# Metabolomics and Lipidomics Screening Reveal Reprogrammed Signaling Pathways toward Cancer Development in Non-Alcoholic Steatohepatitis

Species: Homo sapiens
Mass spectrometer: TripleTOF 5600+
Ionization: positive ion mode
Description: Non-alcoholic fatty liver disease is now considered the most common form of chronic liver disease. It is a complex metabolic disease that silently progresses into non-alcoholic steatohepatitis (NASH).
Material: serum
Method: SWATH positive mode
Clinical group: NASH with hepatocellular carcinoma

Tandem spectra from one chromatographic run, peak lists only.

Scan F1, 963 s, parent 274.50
             m/z    rel. int. [%]
=================================
         149.024              100
         150.026               13
         256.301               11
          57.070                4
         201.048                4
         121.029                4
          95.086                4
         119.049                4
         133.102                4
          81.070                3
         255.179                3
         271.199                3
         106.085                3
         209.123                3
         112.896                3
         202.054                2
         253.199                2
         135.082                2
         270.278                2
         227.204                2
         144.177                2
         206.090                2
         121.103                2

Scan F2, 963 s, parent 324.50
             m/z    rel. int. [%]
=================================
         302.308              100
         320.296               73
         169.050               46
         279.234               39
         314.344               38
         284.299               26
         312.327               25
         243.123               23
         141.057               19
         313.227               18
         321.303               17
          59.049               15
         107.049               15
         297.241               15
         303.312               15
         317.117               14
         307.248               14
         112.897               13
         287.215               13
         321.150               13
         319.135               12
         301.144               12
         273.190               11
         304.300               11
          69.069               11
         309.260               10
         313.327               10
         195.131               10
         114.893                9
         191.180                9
         277.221                9
         280.238                9
         317.203                9
         251.215                9
         135.118                9
         291.198                9

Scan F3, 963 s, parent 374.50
             m/z    rel. int. [%]
=================================
         353.208              100
         370.294               47
         119.049               43
         149.023               34
         355.154               32
         354.214               30
         267.123               28
         371.300               24
         365.277               21
         351.195               21
         358.286               20
         355.074               20
         372.244               19
         362.324               13
         372.310               12
         372.110               10
         367.250               10
         367.196               10
         355.208               10
         262.218                9
         355.258                9
         337.234                9
         112.896                9
         359.168                9
         357.070                9
         333.283                9
         371.106                9
         353.100                9
         266.998                9
          85.028                8
         358.150                8
         345.244                8
         297.237                8
         135.112                8
         199.926                8
         369.198                7

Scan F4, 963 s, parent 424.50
             m/z    rel. int. [%]
=================================
         409.163              100
         267.125               54
         119.049               42
         410.163               26
         414.309               22
         408.320               14
         422.258               12
         417.205               12
         119.084               12
         416.253               12
         387.184               12
         207.031               11
         355.259               11
         406.275               10
         405.199               10
         405.258               10
         407.232               10
         343.076               10
         419.219               10
         407.280                9
         185.116                9
         371.242                9
         415.211                9
         411.301                9
         411.171                9
         420.265                9
         112.895                9
         149.023                8
         295.101                8
         255.163                8
         147.069                8
         421.252                8
         341.013                8
         389.264                8
         410.330                8
         388.182                8

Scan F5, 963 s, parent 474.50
             m/z    rel. int. [%]
=================================
         184.074              100
         341.020               36
         445.124               34
         429.089               33
         453.171               32
         454.332               17
         342.019               17
         464.302               17
         446.121               17
         127.076               15
         452.307               13
         462.157               13
         466.329               12
         430.091               11
         431.090               11
         112.896               11
         448.118               11
         147.067               10
         463.230               10
         457.269               10
         455.169                9
         460.247                9
         459.182                9
         185.078                9
         343.079                9
         447.130                9
         465.337                9
         417.281                8
         459.257                8
         207.035                8
         343.019                8
         463.350                8
         443.167                8
         221.085                8
         455.339                7
         468.316                7

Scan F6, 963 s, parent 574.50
             m/z    rel. int. [%]
=================================
         560.204              100
         556.279               66
         542.193               46
         561.208               35
         528.177               35
         568.399               34
         464.281               26
         483.116               24
         557.282               22
         529.181               15
         551.291               15
         428.161               15
         485.156               14
         565.334               14
         559.299               13
         569.401               13
         555.254               13
         543.197               12
         567.257               12
         558.280               12
         565.267               11
         568.169               11
         484.128               11
         553.276               10
         497.210               10
         571.396               10
         427.151               10
         562.218               10
         563.337               10
         569.287                9
         561.297                9
         546.185                8
         517.178                8
         566.339                8
         104.106                8
         468.157                8

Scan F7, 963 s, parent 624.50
             m/z    rel. int. [%]
=================================
         616.171              100
         617.175               44
         610.184               37
         584.139               29
         611.185               23
         355.074               21
         612.183               19
         618.176               19
         484.128               16
         613.185               13
         585.143               11
         617.363               10
         343.075               10
         356.071                9
         616.429                9
         619.372                9
         614.194                8
         615.438                8
         485.131                8
         608.371                8
         601.200                7
         281.055                7
         606.358                7
         619.169                7
         617.463                7
         483.116                7
         598.164                7
         542.192                7
         221.084                7
         615.265                6
         613.302                6
         603.412                6
         357.067                5
         560.208                5
         611.263                5
         520.246                5

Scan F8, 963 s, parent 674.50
             m/z    rel. int. [%]
=================================
         661.401              100
         660.451               43
         662.405               42
         664.411               39
         663.406               36
         650.450               36
         657.350               33
         656.443               32
         355.071               30
         667.458               29
         427.356               28
         429.093               26
         465.300               26
         661.257               25
         409.167               25
         667.358               25
         659.265               24
         353.208               23
         430.095               22
         654.334               22
         668.452               22
         666.351               21
         654.405               21
         659.358               21
         660.349               20
         666.320               20
         651.409               20
         329.146               20
         635.383               20
         659.944               19
         341.014               19
         667.232               19

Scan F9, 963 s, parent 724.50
             m/z    rel. int. [%]
=================================
         705.416              100
         409.168               50
         184.073               46
         343.071               46
         709.438               43
         425.136               41
         706.419               32
         704.470               31
         337.234               27
         701.376               27
         712.616               26
         708.407               24
         700.364               24
         722.459               22
         721.252               22
         707.388               21
         712.399               21
         720.425               21
         703.414               20
         711.287               19
         717.367               19
         705.169               19
         702.521               19
         112.893               19
         713.457               18
         710.355               17
         133.085               16
         704.524               16
         710.417               16
         177.110               16
         279.229               15
         711.432               15
         718.436               15
         427.190               15
         701.572               15
         630.466               15

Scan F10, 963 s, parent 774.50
             m/z    rel. int. [%]
=================================
         772.540              100
         769.435               98
         768.493               98
         409.164               73
         770.476               72
         758.233               66
         343.074               58
         759.212               55
         760.213               49
         750.441               46
         751.441               45
         761.400               43
         756.451               38
         759.371               36
         503.120               36
         762.404               36
         763.370               33
         755.491               30
         467.392               29
         757.472               29
         764.355               29
         756.555               27
         133.084               27
         451.361               26
         763.504               25
         751.357               25
         758.510               25
         757.304               25

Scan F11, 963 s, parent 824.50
             m/z    rel. int. [%]
=================================
         425.136              100
         817.575               40
         816.570               30
         805.439               29
         812.542               26
         819.524               25
         426.138               24
         813.458               21
         808.515               20
         818.501               19
         814.479               18
         819.393               16
         815.495               16
         822.608               16
         815.083               16
         809.334               16
         801.185               16
         801.603               16
         427.137               16
         820.468               15
         817.389               14
         813.546               14
         801.465               14
         806.588               14
         802.540               14
         810.468               13
         556.280               13

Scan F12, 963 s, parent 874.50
             m/z    rel. int. [%]
=================================
         863.411              100
         861.581               96
         856.582               74
         860.573               68
         859.551               68
         858.599               64
         577.526               59
         678.362               57
         862.611               55
         855.484               55
         870.416               51
         871.426               51
         853.457               50
         861.498               46
         850.801               44
         858.828               42
         864.540               38
         852.440               38
         864.425               38
         698.541               34
         870.547               34
         868.777               34
         863.272               34
         863.528               34
         862.906               34
         855.660               34
         851.809               34
         800.526               33
         871.555               32

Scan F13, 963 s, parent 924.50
             m/z    rel. int. [%]
=================================
         921.504              100
         904.632               93
         907.438               76
         902.489               71
         900.591               69
         919.366               69
         616.166               64
         913.710               59
         916.568               56
         916.193               56
         905.470               54
         922.556               52
         890.519               51
         924.511               50
         908.617               50
         901.234               47
         814.313               45
         908.467               43
         914.495               43
         911.514               43
         909.414               43
         903.468               43
         913.491               41
         910.289               39
         903.702               39
         900.736               39
         147.079               38
         112.894               38
         343.076               37
         907.278               37
         532.263               35

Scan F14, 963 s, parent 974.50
             m/z    rel. int. [%]
=================================
         969.571              100
         970.580               55
         956.176               49
         955.544               47
         957.520               39
         958.150               38
         343.072               37
         967.531               36
         951.336               36
         961.504               36
         968.605               35
         970.121               35
         954.534               29
         959.586               29
         702.336               28
         964.519               28
         954.206               27
         964.620               27
         962.104               27
         884.251               26
         972.493               26
         960.863               26
         694.373               26
         416.230               25
         815.406               25
         971.566               25
         969.829               25
         968.932               25
         952.482               25
         972.128               24
         951.464               23
         690.357               23
         425.125               23
         532.275               23

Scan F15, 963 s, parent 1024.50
             m/z    rel. int. [%]
=================================
        1013.602              100
        1010.493               54
        1014.690               47
        1003.496               44
        1015.542               41
         416.219               40
        1006.442               40
        1019.490               37
        1009.390               37
        1014.594               36
        1019.647               34
        1006.107               34
         740.299               34
        1021.963               33
        1011.568               33
        1013.461               31
        1009.678               31
        1020.100               30
        1010.634               30
         616.159               29
        1011.629               29
        1009.556               28
         417.224               27
        1022.352               27
        1002.089               27
        1018.443               26
        1006.626               26
        1020.824               26
        1016.871               26
         666.348               25
        1000.845               25
         993.965               25

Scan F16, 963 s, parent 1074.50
             m/z    rel. int. [%]
=================================
        1057.620              100
        1058.631               63
        1044.111               52
         416.211               51
        1051.548               49
        1061.029               48
         343.073               38
        1070.928               37
         600.201               35
        1068.010               34
        1068.135               31
        1058.385               31
        1069.509               31
        1067.589               31
        1063.251               31
        1060.619               31
        1054.046               28
        1059.641               28
        1052.670               27
        1051.706               27
        1049.930               27
         544.246               27
        1063.538               26
        1065.344               26
        1060.494               26
        1068.761               25
        1064.269               25
        1060.218               24
        1056.105               24
        1051.078               24
        1069.634               23
        1063.472               23

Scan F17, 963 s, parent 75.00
             m/z    rel. int. [%]
=================================
          59.049              100
          53.001               20
          69.044               17
          61.031               17
          60.049                9
          53.037                7
          65.038                6
          60.079                6
          55.054                5
          71.071                4
          58.866                4
          51.021                3
          72.080                3
          59.328                3
          58.045                3

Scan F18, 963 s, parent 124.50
             m/z    rel. int. [%]
=================================
         118.084              100
          58.064               65
          59.048               27
          65.037               23
          59.070               22
          73.064               18
          91.052               16
         119.087               15
         121.026               14
         122.090               14
          55.053               10
          81.067                9
          79.052                9
          72.080                9
          77.038                8
          93.064                7
          66.030                7
          67.050                7
         122.058                6
          70.064                6
         109.006                5
          69.069                5
         108.077                5
          84.044                5
         120.080                5
         114.086                5
         100.111                5
          84.073                4
          92.052                4
         106.065                4
         100.076                4
          51.021                4
          84.959                3
          68.048                3
         110.060                3
          93.032                3

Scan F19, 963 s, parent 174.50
             m/z    rel. int. [%]
=================================
         158.151              100
         149.021               57
         135.042               42
         152.144               26
          73.063               21
         135.104               20
         163.035               20
         158.095               19
         171.100               19
         162.111               16
         133.059               16
         107.049               15
         115.053               15
         136.092               15
         107.080               14
          93.068               14
          84.959               14
         171.145               14
         145.062               13
         146.100               13
         157.087               12
         117.058               12
          89.060               11
         161.099               11
          98.980               11
         105.070               11
         170.097               11
          77.038               11
          96.951               11
          91.052               10
          59.048               10
          69.068               10
         150.025               10
          95.084               10
         165.076               10
         129.063                9

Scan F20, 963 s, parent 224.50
             m/z    rel. int. [%]
=================================
         149.023              100
         205.159               85
         165.056               48
         159.068               43
         217.107               40
          77.037               38
         220.181               37
          95.084               37
         207.167               34
          91.054               31
          93.069               31
         214.254               31
         119.086               27
         155.079               27
          73.063               26
         133.101               26
         128.059               23
         177.055               22
          79.053               22
         222.113               21
         109.099               20
         177.128               20
         121.030               20
         175.147               20
         219.174               18
         129.071               18
         213.137               18
         145.100               18
          69.069               18
         214.089               18
         206.164               17
          57.068               17
         129.127               17
         146.052               17
         191.087               17
         155.142               16

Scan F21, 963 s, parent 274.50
             m/z    rel. int. [%]
=================================
         149.023              100
         150.026               15
         256.298               12
         205.084                8
         121.029                4
         251.164                3
         201.044                3
         119.049                3
         261.223                3
         106.087                3
          57.070                2
         131.087                2

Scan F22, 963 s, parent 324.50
             m/z    rel. int. [%]
=================================
         302.303              100
         320.294               69
         169.048               60
         279.233               45
         314.342               40
         312.326               31
         321.297               25
         284.296               22
         243.121               22
         303.308               22
         141.053               20
         317.120               18
         212.236               18
         112.894               16
         307.252               16
         295.228               15
         277.220               14
         114.891               13
         311.241               13
         291.210               12
         297.249               11
         319.234               11
         242.249               10
         111.115               10
         310.245               10
         273.179               10
         307.177                9
         295.169                9
          98.984                9
         285.295                9
         308.236                9
         304.307                9
         259.209                9
         199.168                8
         319.128                8
         159.115                8

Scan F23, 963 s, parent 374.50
             m/z    rel. int. [%]
=================================
         353.210              100
         119.048               47
         370.295               43
         355.144               42
         149.022               39
         354.212               25
         371.297               24
         267.122               21
         351.195               21
         365.276               21
         358.295               20
         367.191               19
         355.072               19
         267.000               18
          85.027               13
         356.216               12
         366.282               12
         350.294               11
         262.213               11
         135.106               10
         362.325                9
         371.107                9
         372.244                8
         372.311                8
         199.924                8
         334.287                8
         276.232                8
         357.074                8
          59.059                8
         112.895                8
         370.348                8
         325.198                8
         369.209                7
         250.965                7
         359.214                7
         303.232                7

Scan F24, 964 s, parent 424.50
             m/z    rel. int. [%]
=================================
         409.158              100
         267.119               50
         119.047               47
         419.220               27
         410.170               26
         387.175               25
         415.227               22
         407.295               17
         414.308               16
         408.304               14
         119.083               13
         112.894               13
         410.327               13
         409.261               11
         383.309               11
         343.071               11
         409.340               11
         417.208               10
         355.258               10
         413.218               10
         375.285               10
         399.264                9
         405.255                9
         268.124                9
         407.234                8
         412.247                8
         404.350                8
         401.233                8
         422.262                8
         341.018                8
         401.335                8
         410.230                7
         257.072                7
         295.103                7

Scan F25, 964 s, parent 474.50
             m/z    rel. int. [%]
=================================
         184.072              100
         341.019               41
         464.288               28
         445.120               27
         453.178               26
         454.334               21
         429.086               20
         127.075               19
         446.126               19
         221.084               15
         465.299               14
         343.074               14
         342.022               13
         468.309               12
         452.283               11
         454.179               11
         430.088               11
         462.149               11
         147.065               10
         311.260               10
         459.183                9
         429.294                9
         459.268                9
         456.291                9
         185.074                9
         461.240                8
         295.109                8
         431.087                8
         369.124                8
         207.033                8
         447.121                8
         467.215                8
         427.320                8
         471.213                8
         464.157                8
         462.351                7

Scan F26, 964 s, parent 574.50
             m/z    rel. int. [%]
=================================
         560.203              100
         561.205               59
         556.273               57
         542.187               45
         528.176               33
         464.285               31
         485.156               23
         568.402               22
         483.125               22
         564.320               20
         565.296               19
         557.273               14
         428.158               14
         543.205               13
         559.296               13
         517.192               12
         546.192               12
         558.282               12
         465.290               12
         529.178               12
         497.212               11
         563.341               11
         568.169               11
         486.164               11
         427.155               11
         468.153               10
         569.294                9
         555.309                9
         572.395                9
         551.201                9
         482.301                9
         571.327                9
         553.134                8
         571.397                8
         562.205                8

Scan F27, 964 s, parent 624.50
             m/z    rel. int. [%]
=================================
         616.170              100
         617.171               39
         610.183               25
         355.070               22
         584.144               21
         611.183               16
         617.364               15
         618.172               15
         612.179               14
         484.127               13
         585.144                9
         343.073                8
         615.433                8
         483.119                6
         601.201                6
         613.184                6
         621.350                6
         221.084                6
         605.359                6
         609.416                6
         598.156                6
         356.075                6
         606.352                5
         616.440                5
         361.269                5
         485.135                5
         614.437                5
         586.145                5
         619.387                5
         566.132                5
         619.169                4
         615.356                4
         608.434                4
         613.309                4
         281.054                3
         607.288                3

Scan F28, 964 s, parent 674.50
             m/z    rel. int. [%]
=================================
         661.398              100
         653.314               35
         654.120               35
         658.392               34
         409.161               30
         662.392               30
         664.412               29
         660.451               29
         429.094               29
         653.390               29
         427.357               24
         659.441               23
         343.075               22
         355.066               21
         669.209               21
         666.410               21
         665.432               19
         657.341               19
         430.082               19
         341.020               18
         669.303               18
         667.402               18
         655.434               18
         671.321               17
         337.239               17
         329.152               16
         654.354               15
         660.337               14
         651.381               14

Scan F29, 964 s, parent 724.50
             m/z    rel. int. [%]
=================================
         705.408              100
         425.140               66
         709.412               55
         704.481               48
         706.418               36
         353.206               34
         337.235               33
         409.161               33
         343.076               32
         719.379               31
         710.374               30
         184.073               29
         703.548               29
         707.390               27
         711.285               25
         722.423               24
         717.223               23
         716.393               22
         706.522               21
         703.970               19
         720.392               18
         715.293               17
         708.385               17
         702.353               17
         338.223               17
         701.263               17
         711.425               16
         702.220               16
         701.321               16
         712.329               16
         705.276               16
         703.458               16
         701.559               15
         479.319               15

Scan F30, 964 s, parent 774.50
             m/z    rel. int. [%]
=================================
         409.160              100
         758.219               71
         769.445               56
         759.226               50
         755.471               45
         763.401               43
         771.433               39
         765.410               39
         752.446               39
         343.073               38
         768.514               35
         766.405               31
         425.129               31
         769.362               28
         762.538               28
         759.477               28
         760.234               28
         772.541               26
         759.385               26
         768.652               23
         770.440               23
         756.513               22
         184.071               22
         638.463               21
         761.369               21
         763.549               21
         767.574               21
         133.083               21
         754.472               21
         761.216               20
         751.365               20
         770.379               19
         770.514               19
         741.432               19
         371.230               19

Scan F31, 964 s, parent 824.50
             m/z    rel. int. [%]
=================================
         425.135              100
         816.557               48
         426.138               35
         808.586               34
         812.532               34
         821.364               27
         815.451               26
         813.449               25
         817.573               24
         811.477               22
         815.636               21
         812.362               21
         824.506               18
         818.227               18
         810.373               18
         790.364               18
         822.529               17
         804.442               16
         802.537               16
         807.555               16
         819.480               16
         804.154               15
         801.639               15
         803.500               14
         453.169               14
         820.549               13
         816.457               13
         813.564               13
         805.079               13
         793.970               13

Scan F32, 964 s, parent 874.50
             m/z    rel. int. [%]
=================================
         860.590              100
         863.380               77
         857.489               70
         868.466               52
         854.367               45
         867.643               44
         859.474               44
         861.590               44
         864.773               39
         870.986               38
         866.620               37
         869.507               34
         865.415               34
         343.070               34
         864.496               33
         864.594               33
         867.510               31
         864.405               30
         856.375               29
         856.601               29
         850.726               28
         844.461               28
         680.412               28
         338.690               27
         862.391               25
         871.760               25
         855.642               25
         852.039               25

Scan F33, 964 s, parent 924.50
             m/z    rel. int. [%]
=================================
         904.603              100
         906.320               81
         922.018               71
         910.453               63
         908.253               45
         921.515               42
         907.958               42
         907.440               40
         918.657               40
         901.383               40
         901.570               40
         922.588               37
         702.333               37
         907.248               37
         915.490               37
         910.590               33
         909.312               33
         914.583               32
         616.173               32
         690.392               31
         913.777               30
         911.016               30
         887.555               29
         808.291               27
         913.128               27
         343.079               27
         908.855               27
         842.251               26
         913.373               25
         913.462               25
         907.291               25
         904.473               25

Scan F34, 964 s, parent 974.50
             m/z    rel. int. [%]
=================================
         969.575              100
         965.501               77
         966.545               71
         962.537               69
         944.435               62
         971.201               57
         968.553               57
         958.717               56
         954.636               50
         959.613               48
         556.270               45
         343.074               44
         970.392               40
         956.501               40
         918.167               40
         970.561               39
         886.596               39
         969.224               39
         952.505               36
         952.247               36
         968.906               35
         714.356               33
         963.767               32
         963.441               32
         964.607               32
         120.082               32

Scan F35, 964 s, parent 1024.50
             m/z    rel. int. [%]
=================================
        1013.592              100
         616.172               73
         416.211               60
        1017.836               56
        1015.425               52
         854.670               51
         343.078               51
        1014.608               44
        1010.690               44
         702.338               43
        1009.555               42
        1011.591               40
        1018.438               40
        1019.508               40
        1016.753               40
        1014.271               40
        1012.401               40
        1006.418               38
        1020.520               36
        1016.566               36
        1011.852               36
        1006.906               36
        1003.192               36
         960.125               35
        1000.614               34
        1004.523               34
        1009.284               32
        1007.280               32
        1007.531               32
        1012.742               30
        1009.994               30
        1005.228               30
        1002.307               30
         248.129               30

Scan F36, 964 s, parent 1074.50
             m/z    rel. int. [%]
=================================
        1057.620              100
        1068.588               47
         343.073               42
         958.192               39
         416.207               38
        1058.407               38
        1066.721               35
        1058.635               32
        1072.462               32
        1062.427               27
         581.289               25
        1059.664               24
        1067.531               24
        1064.356               24
        1057.063               24
         725.348               24
        1061.608               21
        1061.405               21
        1053.204               21
         120.077               21
        1050.415               20
        1053.528               20
         556.271               20
        1068.306               19
        1063.260               19
        1060.145               19
        1055.341               19
        1055.866               19
        1053.635               19
        1050.790               19
         288.146               17

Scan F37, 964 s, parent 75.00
             m/z    rel. int. [%]
=================================
          59.049              100
          69.042               37
          53.000               17
          61.028               12
          60.048               10
          53.037                8
          73.064                8
          60.080                8
          55.053                6
          58.062                6
          56.047                5
          72.081                3
          65.037                3
          51.023                3
          58.030                3
          67.053                2
          61.040                2

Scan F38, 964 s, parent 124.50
             m/z    rel. int. [%]
=================================
         118.086              100
          58.065               56
          59.050               26
          65.038               18
         121.031               17
          73.065               17
          59.073               14
         108.080               13
         117.077               12
          72.082               12
         114.092               10
         119.088               10
          79.055               10
         122.093                9
          81.070                8
          77.038                8
          91.055                7
         109.010                7
          93.059                6
         121.087                5
         106.062                5
          56.054                5
          78.037                5
          67.054                5
          60.049                5
         115.059                5
          70.065                5
          61.030                4
         109.075                4
          92.054                4
          90.063                4
         107.074                4
          55.054                4
          84.083                4
         112.896                3
          62.928                3

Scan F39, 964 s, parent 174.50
             m/z    rel. int. [%]
=================================
         158.152              100
         149.023               78
         135.043               65
         170.097               35
         158.106               34
         172.110               33
          73.061               30
         133.063               25
         146.091               23
         169.100               22
         102.090               22
         135.100               21
         105.069               19
          89.058               18
         121.026               16
          93.063               16
         121.095               15
         165.087               14
         163.040               14
         112.893               13
         130.063               13
         141.072               13
          57.068               13
         152.140               13
         159.064               12
         163.105               12
         162.105               12
         114.893               11
          69.069               11
         159.155               11
         156.082               11
          84.957               10
         156.037               10
          99.047               10
          91.055                9
         112.042                9

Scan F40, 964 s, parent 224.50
             m/z    rel. int. [%]
=================================
         205.162              100
         149.023               89
         220.183               40
         159.063               26
         217.110               25
         165.053               25
         214.253               24
         222.115               22
          81.070               21
          77.038               21
         129.067               20
         219.174               20
         207.163               20
          91.055               20
         155.142               19
          55.055               19
         137.133               18
         145.103               17
         117.070               17
          73.065               17
          57.071               17
          95.086               16
         121.066               16
         131.092               16
          93.070               15
         177.057               15
         135.120               15
          69.069               15
         211.169               14
         193.160               14
         206.153               14
         103.055               14
          79.055               13
         158.030               13
         119.048               13
         143.085               13
